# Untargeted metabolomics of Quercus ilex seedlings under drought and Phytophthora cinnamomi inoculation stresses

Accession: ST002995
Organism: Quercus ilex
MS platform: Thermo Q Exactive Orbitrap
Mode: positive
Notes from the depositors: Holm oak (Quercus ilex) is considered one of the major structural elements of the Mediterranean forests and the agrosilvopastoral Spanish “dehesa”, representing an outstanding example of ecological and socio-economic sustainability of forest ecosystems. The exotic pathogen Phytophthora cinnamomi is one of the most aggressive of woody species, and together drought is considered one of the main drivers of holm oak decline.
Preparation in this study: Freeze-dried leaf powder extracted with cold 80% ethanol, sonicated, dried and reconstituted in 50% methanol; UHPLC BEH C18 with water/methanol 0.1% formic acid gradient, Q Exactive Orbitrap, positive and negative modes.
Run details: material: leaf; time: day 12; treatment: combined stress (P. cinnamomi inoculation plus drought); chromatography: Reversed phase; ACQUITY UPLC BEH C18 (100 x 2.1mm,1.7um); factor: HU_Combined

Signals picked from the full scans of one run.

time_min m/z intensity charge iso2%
9.83 357.2604 2.2e6 1 13
9.84 319.2238 3.2e6 1 -
9.84 279.2314 1.7e6 1 -
9.85 320.2554 3.8e6 - -
9.85 401.2866 1.6e6 1 -
9.86 269.2082 2.1e6 1 -
9.86 287.2212 1.6e6 - -
9.86 309.2030 7.0e6 1 -
9.86 395.2760 3.0e6 1 -
9.88 425.2138 8.5e6 1 -
9.88 403.2320 1.7e6 1 -
9.89 499.3750 2.1e6 1 -
9.91 467.3488 2.3e6 1 -
9.91 497.3098 2.1e6 1 -
9.91 350.1749 1.8e6 2 -
9.91 261.2208 1.4e6 1 -
9.92 694.3998 3.0e6 1 9
9.92 393.3077 2.7e6 1 -
9.92 371.3261 2.1e6 1 -
9.92 335.2573 2.1e6 1 -
9.92 761.3255 1.4e6 1 -
9.92 405.2604 1.4e6 1 -
9.94 322.2711 3.4e6 1 -
9.94 242.2837 1.7e6 1 -
9.94 351.2863 2.9e6 - -
9.95 394.3284 2.0e6 1 -
9.96 107.0489 8.2e6 1 -
9.96 345.1820 5.5e6 1 7
9.96 195.1014 4.5e6 1 -
9.96 251.1637 3.7e6 1 -
9.96 149.0594 2.1e6 - -
9.96 338.2679 1.7e6 1 -
9.96 391.1784 1.4e6 1 -
9.97 402.3571 1.2e7 1 3
9.97 298.2736 1.6e6 1 -
9.99 325.1620 2.4e6 1 -
9.99 320.2555 1.0e7 1 -
9.99 397.2917 6.7e6 1 -
9.99 591.2706 5.8e6 1 8
10.00 518.3232 5.5e6 1 -
10.00 540.3051 3.0e6 1 -
10.00 104.1067 2.7e6 - -
10.00 278.6387 2.7e6 2 -
10.00 280.2630 1.4e6 1 -
10.01 358.1636 1.2e7 2 -
10.01 250.1409 2.9e6 1 -
10.01 694.3997 2.8e6 1 -
10.01 261.2209 1.5e6 1 -
10.01 322.2711 3.2e6 1 -
10.01 249.1820 2.2e6 1 -
10.01 725.3647 1.7e6 1 -
10.02 476.2763 2.4e6 1 -
10.02 281.2471 7.1e6 1 -
10.02 299.2576 3.5e6 1 -
10.02 140.0679 1.8e6 - -
10.02 337.2045 1.6e6 - -
10.03 319.2239 2.1e6 1 -
10.03 307.2602 3.3e6 1 -
10.04 228.2318 1.3e6 - -
10.05 274.2137 2.6e6 1 -
10.06 194.1147 3.3e6 1 -
10.07 371.1620 1.9e6 1 -
10.07 625.3185 1.5e6 1 -
10.08 532.3472 4.9e6 1 6
10.08 553.2764 3.3e6 1 -
10.08 307.2239 1.3e6 1 -
10.08 497.3099 3.4e6 1 -
10.08 335.2574 2.5e6 1 -
10.08 599.2728 2.2e6 1 -
10.08 493.3280 1.9e6 1 -
10.08 261.2209 1.5e6 1 25
10.09 363.2863 8.0e6 1 -
10.09 262.2137 2.3e6 1 -
10.09 240.2317 1.7e6 1 -
10.09 341.3045 1.7e6 1 -
10.10 104.1068 8.7e6 1 -
10.10 518.3233 8.5e6 1 5
10.10 540.3051 4.6e6 1 -
10.10 278.6388 4.5e6 2 -
10.10 394.3285 1.7e6 1 -
10.11 333.2758 1.3e6 1 -
10.12 476.2764 3.9e6 1 -
10.12 257.6152 1.7e6 2 -
10.12 498.2582 1.6e6 1 -
10.12 309.2759 1.7e6 1 -
10.13 250.2136 3.0e6 1 -
10.13 228.2318 2.4e6 1 -
10.14 465.3330 1.6e6 1 -
10.16 352.2452 1.5e6 - -
10.16 423.2733 1.6e6 - -
10.17 495.3437 1.1e7 1 -
10.17 701.3708 4.1e6 1 11
10.17 599.2729 2.4e6 1 -
10.17 359.1717 2.0e6 2 -
10.17 473.3619 1.3e6 1 -
10.17 277.1375 1.2e7 2 -
10.17 532.3472 5.0e6 1 -
10.17 345.2394 4.4e6 1 -
10.17 553.2765 3.1e6 1 -
10.17 261.2209 1.9e6 1 -
10.17 605.2900 1.4e6 1 -
10.18 312.3619 4.6e6 1 -
10.19 421.3068 1.4e6 1 -
10.20 463.2658 1.1e7 1 5
10.20 323.2551 5.5e6 1 -
10.20 283.2627 2.1e6 1 -
10.20 467.3489 1.6e6 1 -
10.20 739.3804 2.3e6 1 17
10.21 312.1840 4.6e6 1 -
10.21 477.4382 3.6e6 1 -
10.21 149.0229 3.2e6 - -
10.21 344.2554 2.4e6 1 -
10.21 266.1876 2.0e6 1 -
10.21 90.9764 7.7e6 - -
10.22 381.2756 6.5e6 1 -
10.23 172.1328 6.3e6 1 -
10.23 194.1147 3.3e6 1 -
10.23 368.2188 3.2e6 1 -
10.23 109.1009 1.3e6 - -
10.23 187.1325 1.3e6 - -
10.24 316.2033 5.7e6 1 8
10.24 362.1996 2.2e6 1 -
10.24 261.2209 1.9e6 1 15
10.25 520.3389 2.1e6 1 -
10.25 262.2137 1.9e6 1 -
10.25 104.1067 1.5e6 - -
10.25 240.2317 1.5e6 - -
10.25 701.3708 4.8e6 1 9
10.25 359.1716 1.6e6 2 -
10.26 384.1927 3.9e6 1 -
10.26 270.3151 3.7e6 1 -
10.26 297.2397 3.0e6 1 -
10.27 369.2758 2.6e6 1 -
10.27 478.2922 1.3e6 1 -
10.27 365.2656 1.4e6 - -
10.28 125.9860 9.6e6 - -
10.28 341.2657 6.5e6 1 -
10.28 477.3332 5.0e6 1 -
10.28 430.3884 4.0e6 1 -
10.28 263.1977 1.7e6 - -
10.29 385.2917 9.3e6 1 3
10.29 497.3594 6.1e6 1 -
10.29 380.3365 1.6e6 1 -
10.29 335.2916 1.4e6 1 -
10.30 429.3179 9.6e6 1 -
10.30 468.3886 2.1e6 1 -
10.30 512.4149 2.0e6 1 -
10.30 424.3624 1.7e6 1 -
10.30 391.2239 1.6e6 1 -
10.30 473.3441 6.6e6 1 5
10.30 517.3702 3.8e6 1 -
10.30 353.2676 3.5e6 1 -
10.31 539.3181 1.0e7 1 6
10.31 311.2552 6.7e6 1 -
10.31 561.3964 2.2e6 1 -
10.32 355.2815 7.6e6 1 -
10.32 188.1277 2.3e6 - -
10.32 368.2190 2.1e6 1 -
10.32 210.1096 1.7e6 - -
10.32 278.1454 1.5e6 2 -
10.32 172.1328 8.2e6 1 -
10.32 292.2032 6.9e6 1 8
10.32 194.1148 6.2e6 1 -
10.32 507.4876 4.4e6 1 -
10.32 344.2165 2.8e6 1 -
10.32 165.1120 2.2e6 - -
10.32 187.1325 1.9e6 - -
10.32 109.1009 1.7e6 - -
10.32 306.2399 1.5e6 - -
10.32 299.3049 1.4e6 - -
10.32 285.2899 1.3e6 - -
10.33 237.2209 3.5e6 1 -
10.33 322.2224 1.4e6 - -
10.33 219.2103 1.3e6 - -
10.34 443.3335 4.4e6 1 -
10.34 677.3709 4.3e6 1 9
10.34 520.3389 2.8e6 1 -
10.34 347.1717 1.9e6 2 -
10.35 104.1067 3.8e6 - -
10.35 531.3858 2.9e6 1 -
10.35 542.3208 1.8e6 1 -
10.35 279.6465 1.5e6 - -
10.35 369.2758 1.5e6 - -
10.36 333.2394 3.7e6 1 -
10.36 478.2921 2.1e6 1 -
10.36 329.2445 1.7e6 - -
10.36 313.1769 4.2e6 1 -
10.36 277.2134 2.1e6 1 -
10.36 302.2449 2.0e6 - -
10.37 326.1997 1.3e6 - -
10.37 353.2679 5.5e6 1 -
10.37 399.3074 5.4e6 - -
10.37 325.2344 4.5e6 1 7
10.37 391.2238 3.7e6 1 -
10.37 437.2204 2.8e6 1 -
10.38 370.2945 2.3e6 1 -
10.38 253.2133 6.1e6 1 -
10.38 425.2867 3.2e6 1 -
10.38 367.2812 3.0e6 1 -
10.39 487.3596 3.6e6 - -
